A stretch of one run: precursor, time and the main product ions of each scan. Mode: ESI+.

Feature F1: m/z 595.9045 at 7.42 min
117.0947: 509
131.0754: 258
175.1331: 352
233.1795: 169
313.1995: 213
331.2130: 144
389.2541: 177
419.2194: 178
562.3707: 1000
562.8659: 513
569.3774: 462
569.8842: 266
592.3946: 373
593.3509: 219

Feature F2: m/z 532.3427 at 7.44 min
117.0934: 20
131.0748: 31
496.3326: 436
496.8354: 214
497.3347: 76
497.8436: 18
532.3417: 1000

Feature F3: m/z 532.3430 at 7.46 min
103.0789: 23
131.0753: 65
201.1018: 22
230.1248: 18
389.2626: 24
496.3326: 443
496.8348: 282
497.3334: 76
497.8377: 25
532.3430: 1000

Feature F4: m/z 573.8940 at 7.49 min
117.0950: 866
131.0742: 376
157.1263: 510
233.1791: 640
313.2068: 439
331.2134: 452
433.2437: 536
461.8148: 410
491.2879: 1000
540.3538: 774
547.3582: 896
547.8710: 661
570.3812: 477
570.8802: 519

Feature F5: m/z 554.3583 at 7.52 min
111.0839: 13
131.0728: 18
175.1399: 17
233.1814: 15
313.2771: 15
331.1725: 16
389.2203: 19
390.2248: 15
447.2551: 20
518.3425: 36
519.3331: 23
525.3505: 59
525.8472: 33
554.3568: 1000

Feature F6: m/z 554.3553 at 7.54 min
115.0808: 10
117.0986: 13
175.1355: 19
255.1564: 13
313.2717: 10
331.1718: 14
389.2202: 20
505.2948: 11
518.3419: 21
525.3537: 31
525.8515: 21
526.3630: 13
554.3557: 1000

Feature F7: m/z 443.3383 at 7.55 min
95.0912: 100
107.0892: 79
109.1062: 64
119.0890: 72
121.1078: 61
135.1190: 59
165.0955: 134
175.1537: 57
189.1693: 51
191.1097: 49
203.1839: 70
215.1857: 71
229.1942: 51
443.3346: 1000

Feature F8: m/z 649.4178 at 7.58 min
117.0941: 39
131.0746: 125
175.1354: 38
613.4075: 94
613.9072: 152
614.3922: 28
647.4443: 62
649.4153: 1000

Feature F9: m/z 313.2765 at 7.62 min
79.0584: 310
81.0747: 782
83.0903: 402
93.0732: 477
95.0897: 1000
97.1049: 304
107.0900: 305
109.1042: 684
121.1063: 490
123.1209: 285
133.1042: 365
135.1209: 458
147.1218: 380
149.1363: 310

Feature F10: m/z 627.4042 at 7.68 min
103.0432: 19
117.0944: 36
131.0744: 15
175.1382: 30
233.1749: 14
317.1817: 24
335.1952: 19
336.1935: 15
419.2286: 14
477.2626: 14
535.3062: 17
591.3915: 14
598.4106: 16
627.4032: 1000

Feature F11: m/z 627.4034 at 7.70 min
103.0417: 12
117.0948: 21
131.0724: 11
157.1097: 11
175.1371: 18
335.1891: 12
361.1906: 15
389.2513: 12
419.2278: 18
535.3109: 13
591.3935: 16
591.8865: 13
598.4000: 26
627.4025: 1000

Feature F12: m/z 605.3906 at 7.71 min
87.0486: 11
103.0453: 13
117.0942: 29
157.1274: 13
165.0949: 28
175.1393: 10
233.1792: 15
549.3244: 11
569.3779: 19
576.3835: 14
576.8908: 12
602.3839: 12
603.4164: 12
605.3892: 1000

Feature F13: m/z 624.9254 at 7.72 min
99.0849: 333
103.0433: 480
117.0941: 726
147.0690: 272
303.1457: 290
361.1859: 307
477.2621: 265
535.3138: 412
540.0148: 301
598.3992: 445
598.9012: 298
621.4119: 669
621.9196: 438
622.0311: 1000

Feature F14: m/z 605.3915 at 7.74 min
117.0962: 19
165.0959: 37
175.1371: 25
255.1590: 12
313.1971: 13
375.2043: 18
433.2400: 17
491.2800: 21
549.3228: 16
569.3789: 19
576.3832: 26
602.0432: 12
602.3929: 23
605.3909: 1000

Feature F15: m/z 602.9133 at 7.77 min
117.0924: 349
131.0740: 302
175.1405: 562
186.1266: 478
317.1581: 393
375.2018: 496
433.2426: 298
491.2953: 360
549.3202: 382
569.3764: 338
576.3852: 787
576.9029: 382
599.3928: 519
599.9017: 1000

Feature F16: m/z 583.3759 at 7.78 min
117.0927: 30
131.0733: 14
157.1047: 12
175.1346: 20
313.2010: 13
389.2275: 12
389.2536: 13
447.2610: 29
447.2989: 13
505.3263: 13
554.3712: 49
554.8710: 35
563.3402: 18
583.3743: 1000

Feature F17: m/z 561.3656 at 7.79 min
131.0742: 40
313.1982: 48
389.2584: 41
525.3544: 295
525.8531: 179
526.3566: 111
526.8632: 68
558.0190: 84
558.3595: 128
558.7020: 84
559.0189: 63
559.3651: 62
559.3992: 61
561.3630: 1000

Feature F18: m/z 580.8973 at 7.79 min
109.1065: 236
117.0952: 406
145.0902: 379
175.1009: 288
175.1414: 515
233.1780: 315
331.1861: 236
339.2906: 291
389.2096: 345
447.2628: 306
547.8693: 255
554.3730: 1000
554.8668: 494

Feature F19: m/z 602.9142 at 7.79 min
117.0953: 1000
145.0891: 397
175.1390: 402
389.2587: 392
433.2489: 533
569.3917: 643
576.3876: 397
599.4001: 623
599.9052: 744
601.3828: 482

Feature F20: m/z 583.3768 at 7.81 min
99.0854: 20
115.0813: 13
117.0596: 19
117.0949: 46
131.0734: 14
175.1378: 31
389.2118: 14
389.2532: 16
447.2594: 16
505.3052: 24
547.3600: 16
554.3725: 50
554.8813: 41
583.3774: 1000

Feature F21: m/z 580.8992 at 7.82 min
117.0589: 227
117.0960: 333
175.1385: 273
255.1569: 170
331.1728: 268
339.2966: 264
389.2150: 259
447.2612: 302
505.2939: 176
554.3776: 1000
554.8818: 391
563.3407: 232
577.3818: 227
579.3533: 257

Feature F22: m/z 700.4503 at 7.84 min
87.0485: 18
103.0427: 18
117.0943: 67
175.1388: 31
233.1747: 21
331.2158: 21
389.2508: 24
623.3747: 17
664.4297: 37
665.4557: 17
681.4025: 18
700.4512: 1000

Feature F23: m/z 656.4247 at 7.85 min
99.0856: 31
103.0814: 28
117.0962: 56
131.0731: 28
222.1382: 34
419.2267: 27
620.4133: 104
620.9206: 109
621.4197: 40
656.4247: 1000

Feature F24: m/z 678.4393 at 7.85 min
87.0485: 18
115.0810: 24
117.0944: 39
131.0751: 37
157.1268: 21
175.1342: 30
233.1734: 19
637.3711: 18
642.4208: 44
642.9337: 32
675.4740: 21
676.4198: 36
676.4658: 25
678.4373: 1000

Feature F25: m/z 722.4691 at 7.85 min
99.0854: 16
103.0439: 30
117.0961: 69
131.0744: 20
175.1387: 48
233.1761: 22
255.1613: 19
331.2117: 17
389.2513: 16
551.3058: 24
609.3593: 20
693.4509: 21
722.4656: 1000

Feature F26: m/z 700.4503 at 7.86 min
115.0794: 20
117.0954: 62
131.0758: 16
157.1252: 20
175.1380: 36
186.1265: 23
233.1797: 32
333.1598: 21
389.2484: 15
391.1938: 16
664.4433: 17
671.4456: 19
671.9572: 27
700.4519: 1000

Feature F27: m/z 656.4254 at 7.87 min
99.0844: 13
103.0421: 18
117.0948: 45
131.0749: 43
175.1377: 14
233.1767: 38
361.1916: 14
620.4175: 39
620.9183: 33
627.9056: 14
654.3983: 14
656.4248: 1000

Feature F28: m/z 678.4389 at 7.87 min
87.0476: 31
108.0902: 27
117.0948: 42
131.0743: 24
175.1367: 32
233.1773: 33
389.2540: 24
447.3023: 19
579.3345: 33
637.3716: 22
642.4258: 35
649.4433: 22
675.4116: 19
678.4366: 1000

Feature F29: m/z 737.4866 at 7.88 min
86.0986: 34
116.0759: 32
117.0952: 50
120.0863: 36
133.0893: 36
157.1253: 35
175.1363: 44
233.1767: 36
263.1447: 40
407.2276: 28
459.3650: 49
734.4590: 35
735.4493: 47
737.4869: 1000

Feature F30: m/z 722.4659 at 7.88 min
81.0357: 22
99.0842: 21
117.0958: 62
133.0900: 19
151.0685: 21
157.1248: 40
175.1373: 28
233.1801: 37
313.2032: 17
377.1803: 17
435.2156: 18
645.4756: 22
686.4200: 17
722.4637: 1000

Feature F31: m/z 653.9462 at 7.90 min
99.0841: 331
103.0427: 536
117.0946: 969
157.1278: 393
175.1352: 1000
233.1767: 309
313.2021: 342
389.2534: 320
419.2269: 331
477.2674: 480
593.3532: 571
620.4181: 320
650.4437: 436
651.3956: 560

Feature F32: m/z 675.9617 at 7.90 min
117.0948: 1000
131.0743: 247
133.0918: 263
157.1063: 331
175.1368: 514
233.1775: 476
347.1722: 359
405.2112: 458
463.2540: 281
579.3406: 265
649.4393: 323
672.4549: 974
672.9497: 329
673.4333: 267

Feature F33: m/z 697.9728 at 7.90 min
117.0965: 301
131.0738: 124
157.1063: 114
158.0808: 94
175.1374: 272
233.1762: 115
449.2373: 98
664.4307: 92
671.4542: 123
681.4010: 120
693.9599: 139
694.4631: 1000
694.9662: 676
695.4686: 169

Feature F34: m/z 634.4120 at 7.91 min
108.0862: 14
115.0788: 20
117.0950: 50
157.1230: 23
175.1344: 21
233.1792: 19
375.2032: 18
433.2369: 18
598.4031: 42
605.4158: 26
605.9054: 19
630.8806: 16
631.3849: 22
634.4108: 1000

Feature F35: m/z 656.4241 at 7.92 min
103.0427: 17
117.0961: 37
175.1366: 21
186.1301: 11
313.2020: 16
361.1839: 13
389.2529: 12
419.2228: 13
477.2663: 17
535.3182: 13
593.3537: 12
627.4243: 14
651.3957: 21
656.4244: 1000

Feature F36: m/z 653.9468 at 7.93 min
117.0945: 751
131.0734: 407
157.1068: 438
157.1243: 392
175.1365: 1000
389.2497: 411
419.2278: 427
477.2691: 529
593.3499: 458
627.4186: 421
627.9202: 386
650.4370: 741
650.9357: 452
651.3965: 581

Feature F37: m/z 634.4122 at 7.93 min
103.0464: 12
108.0918: 16
117.0938: 38
131.0751: 12
175.1371: 20
233.1742: 13
313.2051: 15
375.2024: 22
433.2451: 21
491.2874: 22
549.3203: 16
605.4141: 31
606.4102: 14
634.4109: 1000

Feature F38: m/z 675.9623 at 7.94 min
117.0957: 440
157.1055: 164
157.1246: 193
175.1374: 289
255.1646: 179
347.1649: 207
447.2962: 157
463.2550: 172
649.4426: 154
649.9316: 156
671.9601: 174
672.4547: 1000
672.9527: 547
673.4385: 250

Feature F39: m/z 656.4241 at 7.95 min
103.0432: 23
117.0957: 44
131.0751: 14
157.1257: 14
175.1364: 20
361.1882: 13
419.2254: 19
447.3024: 14
477.2743: 16
593.3550: 15
627.4225: 19
627.9226: 14
651.3937: 27
656.4240: 1000

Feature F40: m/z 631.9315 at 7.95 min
117.0960: 1000
131.0760: 298
157.1278: 373
175.1376: 403
186.1254: 315
331.2104: 350
375.2010: 371
433.2411: 625
491.2844: 534
549.3266: 510
605.4143: 648
605.9114: 788
607.3721: 298
628.4203: 352

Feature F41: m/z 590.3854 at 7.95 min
117.0955: 37
131.0741: 48
157.1074: 28
371.2474: 26
389.2531: 35
532.6819: 22
554.3736: 431
554.8717: 234
555.3779: 99
590.3846: 1000

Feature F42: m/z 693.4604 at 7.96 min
115.0822: 22
117.0952: 52
131.0751: 57
157.1234: 30
175.1372: 60
313.2018: 23
377.2234: 22
389.2498: 21
656.4176: 25
656.9274: 34
689.9307: 30
690.4323: 30
691.4689: 148
693.4581: 1000

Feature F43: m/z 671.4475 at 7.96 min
81.0360: 24
115.0790: 32
117.0957: 56
131.0748: 38
175.1377: 56
233.1814: 26
313.1999: 30
331.2147: 25
634.4106: 62
634.9196: 44
637.3801: 32
667.9111: 38
668.4210: 38
671.4465: 1000

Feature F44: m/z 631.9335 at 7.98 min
117.0950: 697
157.1130: 219
175.1385: 354
233.1836: 245
375.2024: 335
433.2403: 329
447.2883: 311
491.2759: 227
549.3255: 285
605.4104: 538
605.9129: 414
628.4216: 1000
628.9240: 386
630.3801: 223

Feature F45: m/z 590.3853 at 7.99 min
99.0842: 38
117.0956: 66
131.0740: 92
175.1341: 30
233.1764: 31
389.2539: 27
505.3337: 26
533.0185: 70
554.3741: 326
554.8751: 145
555.3795: 96
555.8733: 32
587.3938: 47
590.3864: 1000

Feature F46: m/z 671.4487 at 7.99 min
117.0953: 52
131.0753: 66
133.0884: 43
157.1262: 37
175.1326: 46
233.1793: 36
331.2155: 34
505.3347: 35
634.4106: 106
634.9084: 76
667.9143: 44
668.4091: 37
669.4060: 37
671.4470: 1000

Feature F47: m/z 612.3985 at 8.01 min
99.0849: 14
117.0942: 39
131.0730: 17
157.1203: 17
175.1348: 24
233.1748: 14
389.2162: 14
389.2626: 15
447.2593: 20
505.3055: 31
563.3410: 22
583.3931: 50
583.8988: 25
612.3972: 1000

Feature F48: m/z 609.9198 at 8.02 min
108.0893: 277
117.0934: 540
175.1334: 415
331.2253: 265
389.2566: 369
447.2661: 295
505.2981: 290
552.0327: 328
563.3522: 267
583.3983: 1000
584.3918: 252
606.7138: 303
607.3885: 453
607.4316: 293

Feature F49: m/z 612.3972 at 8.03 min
117.0586: 12
117.0945: 27
175.1391: 24
233.1774: 16
313.2035: 12
389.2273: 15
447.2598: 25
505.2939: 18
506.3210: 12
583.3323: 11
583.3949: 57
583.8973: 30
584.4102: 15
612.3979: 1000

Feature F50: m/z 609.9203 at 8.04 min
115.0781: 278
117.0968: 627
157.1070: 333
175.1396: 561
215.1502: 242
233.1788: 242
279.2373: 252
313.2015: 392
389.2152: 349
447.2520: 311
505.3254: 390
583.3931: 1000
583.9001: 945
606.4016: 287

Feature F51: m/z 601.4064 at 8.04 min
117.0611: 50
117.0934: 121
175.1367: 93
319.1958: 142
325.2155: 137
331.2172: 58
337.2074: 1000
338.2118: 144
355.2186: 86
447.2572: 107
505.3003: 122
561.8591: 63
563.3453: 68
598.3779: 126

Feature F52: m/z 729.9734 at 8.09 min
87.0475: 25
99.0852: 26
117.0950: 71
157.1080: 33
175.1370: 84
186.1295: 34
233.1783: 24
389.2576: 29
391.1961: 25
447.2921: 27
507.2818: 25
565.3216: 38
700.4693: 27
729.9749: 1000

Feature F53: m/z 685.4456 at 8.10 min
117.0954: 57
175.1358: 30
233.1756: 29
313.1997: 16
361.1887: 18
389.2549: 16
419.2278: 24
477.2631: 18
535.3059: 22
649.4306: 19
651.3925: 18
656.9381: 16
683.4450: 19
685.4449: 1000

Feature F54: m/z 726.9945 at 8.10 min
99.0857: 109
117.0951: 420
157.1056: 116
175.1375: 365
186.1294: 146
233.1777: 269
389.2530: 168
391.1958: 122
681.4043: 139
700.4779: 173
722.9897: 235
723.4854: 1000
723.9879: 608
724.4825: 115

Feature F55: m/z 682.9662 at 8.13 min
103.0431: 342
117.0950: 941
147.0701: 247
175.1359: 1000
186.1281: 369
233.1760: 325
361.1904: 245
447.2954: 300
505.3340: 256
593.3474: 456
651.3933: 253
656.4478: 338
656.9529: 286
679.4481: 652

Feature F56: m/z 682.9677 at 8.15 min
103.0419: 389
115.0789: 250
117.0948: 678
157.1263: 421
175.1381: 748
186.1319: 240
233.1759: 227
361.1837: 297
389.2544: 262
593.3549: 357
656.4421: 413
679.4542: 1000
679.9633: 578
680.4573: 267

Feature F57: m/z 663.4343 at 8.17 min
103.0435: 33
117.0941: 36
175.1353: 25
313.2000: 24
375.1998: 20
433.2456: 24
447.2944: 23
491.2829: 28
549.3265: 20
634.4313: 29
634.9261: 21
660.4391: 16
661.4550: 33
663.4323: 1000

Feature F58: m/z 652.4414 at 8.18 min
103.0433: 701
117.0960: 1000
161.0871: 449
175.1368: 553
233.1765: 349
375.1993: 494
433.2418: 416
491.2819: 511
549.3361: 309
607.3632: 601
619.3999: 359
648.9059: 516
649.4154: 703
650.4272: 292

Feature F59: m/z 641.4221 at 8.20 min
99.0848: 22
117.0962: 39
157.1078: 18
175.1369: 33
233.1778: 24
389.2182: 21
389.2538: 26
447.2579: 27
563.3376: 18
581.3828: 25
612.4133: 30
612.9161: 24
621.3949: 28
641.4184: 1000

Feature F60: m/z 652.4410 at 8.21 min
99.0847: 396
103.0435: 447
117.0950: 1000
175.1368: 435
233.1806: 474
389.2520: 321
596.0626: 324
596.7318: 343
607.3627: 413
648.9293: 328
649.4135: 701
649.9084: 319
650.0743: 406
650.4191: 568

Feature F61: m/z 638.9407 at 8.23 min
117.0959: 969
175.1375: 946
233.1786: 452
313.1991: 320
389.2195: 663
447.2616: 573
505.3048: 303
505.3333: 323
563.3393: 431
612.4158: 1000
612.9163: 411
613.4234: 305
635.4328: 592
635.9330: 374

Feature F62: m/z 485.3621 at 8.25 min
483.3816: 185
485.3618: 1000

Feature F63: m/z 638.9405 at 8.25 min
117.0600: 332
117.0954: 763
175.1353: 597
389.2184: 376
389.2502: 538
447.2596: 403
581.2451: 895
612.4171: 971
612.9200: 423
621.3871: 374
635.4261: 1000
635.7488: 319
635.9320: 545
637.3054: 340

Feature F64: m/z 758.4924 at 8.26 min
99.0851: 23
117.0952: 76
157.1083: 21
157.1267: 22
175.1362: 42
186.1281: 30
233.1778: 28
389.2518: 21
449.2369: 26
507.2769: 20
565.3204: 29
623.3648: 26
739.4460: 21
758.4928: 1000

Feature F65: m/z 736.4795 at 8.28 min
103.0432: 20
115.0795: 17
117.0949: 51
157.1075: 22
157.1256: 23
175.1365: 49
186.1265: 19
233.1773: 24
389.2502: 20
447.2962: 18
463.2517: 22
579.3327: 22
637.3769: 23
736.4798: 1000

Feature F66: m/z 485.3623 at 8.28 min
483.3812: 190
485.3618: 1000

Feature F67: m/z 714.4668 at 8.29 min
117.0957: 44
157.1093: 24
175.1384: 33
186.1285: 21
361.1884: 18
389.2523: 22
419.2258: 21
447.2941: 21
477.2700: 28
535.3126: 20
593.3495: 22
651.3906: 21
709.4320: 27
714.4659: 1000

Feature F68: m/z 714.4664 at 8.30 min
103.0433: 23
117.0954: 53
157.1092: 21
175.1367: 32
233.1776: 26
389.2552: 22
447.2948: 19
477.2713: 21
535.3126: 20
593.3510: 21
651.3931: 23
685.4614: 17
709.4363: 24
714.4653: 1000

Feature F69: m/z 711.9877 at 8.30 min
103.0435: 312
117.0945: 1000
175.1374: 787
186.1276: 353
233.1780: 320
361.1851: 400
389.2514: 362
477.2706: 426
535.3141: 379
593.3533: 316
651.3934: 413
708.4792: 487
709.4451: 430
710.4404: 349

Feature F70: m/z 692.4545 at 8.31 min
103.0430: 23
117.0948: 46
157.1254: 16
175.1375: 42
186.1277: 16
233.1793: 18
375.2013: 18
389.2564: 26
433.2407: 16
491.2838: 30
549.3276: 13
607.3707: 22
665.4128: 20
692.4528: 1000

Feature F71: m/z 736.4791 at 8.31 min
81.0353: 28
87.0496: 24
99.0846: 23
103.0421: 29
117.0945: 72
175.1366: 43
233.1781: 32
331.2123: 24
389.2487: 28
463.2559: 22
521.2897: 25
579.3376: 29
695.4213: 25
736.4800: 1000

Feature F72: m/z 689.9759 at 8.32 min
99.0855: 396
103.0429: 358
108.0898: 284
117.0959: 1000
157.1256: 288
175.1386: 706
186.1286: 492
233.1799: 453
375.2058: 380
389.2560: 317
433.2458: 340
447.2952: 304
491.2884: 294
665.4105: 339

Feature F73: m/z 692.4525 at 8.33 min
103.0427: 21
117.0955: 46
175.1372: 32
186.1301: 14
233.1776: 21
375.2039: 15
433.2429: 19
447.2931: 16
491.2838: 20
505.3357: 19
607.3651: 22
663.4469: 18
665.4154: 16
692.4541: 1000

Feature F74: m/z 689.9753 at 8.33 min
99.0853: 478
103.0420: 455
117.0953: 1000
157.1250: 486
175.1357: 658
389.2537: 474
433.2423: 603
491.2863: 523
549.3272: 596
607.3631: 478
630.0758: 451
665.4087: 522
686.4625: 842
686.9654: 450

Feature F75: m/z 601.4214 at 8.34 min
115.0787: 301
117.0963: 594
133.0900: 397
175.1368: 590
177.1147: 234
255.1600: 321
313.1999: 309
331.2094: 367
371.2419: 355
389.2526: 1000
447.2937: 866
505.3347: 680
563.3768: 552
599.3978: 438

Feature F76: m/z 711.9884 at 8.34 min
99.0850: 137
117.0946: 325
175.1358: 212
233.1749: 130
477.2665: 114
535.3138: 111
651.3947: 173
707.9821: 233
708.4785: 1000
708.7877: 371
708.9809: 448
709.1212: 249
709.4654: 401
709.7817: 132

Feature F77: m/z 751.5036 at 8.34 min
117.0948: 81
131.0760: 33
175.1370: 74
186.1278: 30
233.1767: 40
389.2501: 29
447.2975: 38
505.3386: 25
551.3436: 32
609.3822: 28
667.4190: 43
725.4656: 27
748.4868: 38
751.5035: 1000

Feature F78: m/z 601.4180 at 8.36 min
117.0949: 797
175.1369: 706
233.1758: 364
313.2014: 460
331.2126: 316
371.2438: 312
389.2520: 649
447.2917: 1000
481.2620: 293
505.3336: 540
563.3776: 628
597.3467: 525
598.3515: 219
599.3740: 251

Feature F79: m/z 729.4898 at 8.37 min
117.0942: 71
131.0728: 27
157.1067: 24
175.1360: 67
177.1160: 36
233.1780: 49
306.2843: 55
389.2525: 49
447.2864: 26
505.3383: 28
507.3195: 26
623.4038: 22
681.4426: 30
729.4894: 1000

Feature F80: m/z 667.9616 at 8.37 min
117.0961: 543
175.1380: 561
389.2194: 288
389.2552: 326
447.2579: 266
447.2989: 240
563.3419: 217
621.3813: 211
641.4406: 327
641.9416: 269
664.7642: 932
665.0999: 1000
665.4332: 811
665.7643: 295

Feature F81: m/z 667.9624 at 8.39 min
117.0950: 624
157.1263: 274
175.1353: 324
389.2213: 244
447.2591: 264
505.2950: 239
641.4354: 322
641.9415: 316
664.4504: 338
664.7648: 896
665.0977: 1000
665.4312: 793
665.7638: 523
666.0983: 292

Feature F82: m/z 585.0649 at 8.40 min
87.0496: 380
117.0961: 912
133.0891: 406
175.1357: 708
313.2018: 534
389.2510: 1000
447.2934: 582
462.2837: 879
491.3031: 408
519.2635: 486
553.3157: 589
582.3777: 804
582.8896: 408
583.3861: 859

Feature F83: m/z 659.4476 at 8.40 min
115.0788: 389
117.0596: 588
117.0956: 1000
133.0889: 312
175.1381: 459
233.1780: 323
447.2615: 583
505.3033: 345
563.3386: 448
600.7285: 294
621.3828: 342
656.4364: 513
656.9320: 409
657.4287: 330

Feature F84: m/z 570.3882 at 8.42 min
89.0635: 505
117.0964: 973
175.1390: 624
313.1993: 488
389.2516: 946
393.2083: 708
411.2502: 464
447.2924: 1000
469.2971: 448
509.2969: 681
527.3364: 478
563.3776: 593
567.3361: 831
567.6904: 678

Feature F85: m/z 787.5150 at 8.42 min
99.0840: 28
117.0943: 78
133.0898: 25
157.1104: 35
175.1365: 65
186.1290: 29
233.1766: 39
389.2502: 37
447.2938: 47
505.3302: 25
507.2777: 31
681.4081: 30
739.4482: 27
787.5121: 1000

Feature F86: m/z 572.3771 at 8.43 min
115.0780: 43
117.0958: 119
133.0920: 38
175.1378: 46
313.2030: 37
371.2451: 58
389.2492: 81
393.2101: 53
447.2920: 78
505.3388: 62
527.3336: 40
563.3738: 50
570.3696: 57
572.3716: 1000

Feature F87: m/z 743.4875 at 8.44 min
117.0949: 73
157.1070: 20
175.1375: 45
233.1772: 28
389.2533: 26
419.2238: 25
447.2958: 31
477.2690: 23
505.3376: 22
535.3101: 24
593.3517: 26
651.3925: 17
709.4393: 19
743.4863: 1000

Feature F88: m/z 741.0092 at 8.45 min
99.0851: 466
117.0950: 1000
157.1065: 301
157.1266: 369
175.1364: 733
233.1784: 490
361.1843: 319
389.2534: 403
419.2293: 414
447.2943: 389
535.3079: 355
593.3474: 367
709.4388: 454
737.4954: 637

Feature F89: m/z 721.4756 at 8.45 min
103.0434: 24
117.0946: 39
175.1373: 49
233.1770: 30
313.2042: 23
389.2523: 27
433.2435: 20
447.2912: 21
491.2868: 28
505.3392: 21
549.3242: 22
607.3683: 24
665.4106: 33
721.4744: 1000

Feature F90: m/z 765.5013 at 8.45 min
117.0950: 83
157.1076: 31
157.1249: 29
175.1361: 77
186.1267: 51
233.1792: 27
389.2551: 36
447.2925: 33
463.2548: 27
505.3385: 28
579.3346: 31
637.3796: 28
695.4194: 38
765.5015: 1000

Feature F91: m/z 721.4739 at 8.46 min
99.0845: 18
103.0434: 27
117.0954: 60
175.1367: 23
233.1767: 23
375.1997: 22
389.2548: 43
433.2440: 33
447.2916: 23
491.2854: 22
505.3371: 20
607.3683: 32
665.4089: 26
721.4745: 1000

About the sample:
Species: Mus musculus
Acquired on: impact
Run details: treatment: Trypanosoma cruzi infection (CL+Luc); latitude and longitude as deposited: 32.84 N, 117.26 W; infection phase: post; time: day 10 post-infection; method: LC-MS C18 positive ESI, maXis Impact; material: feces; extract: 50% methanol; health: Chagas disease (infected)
Repository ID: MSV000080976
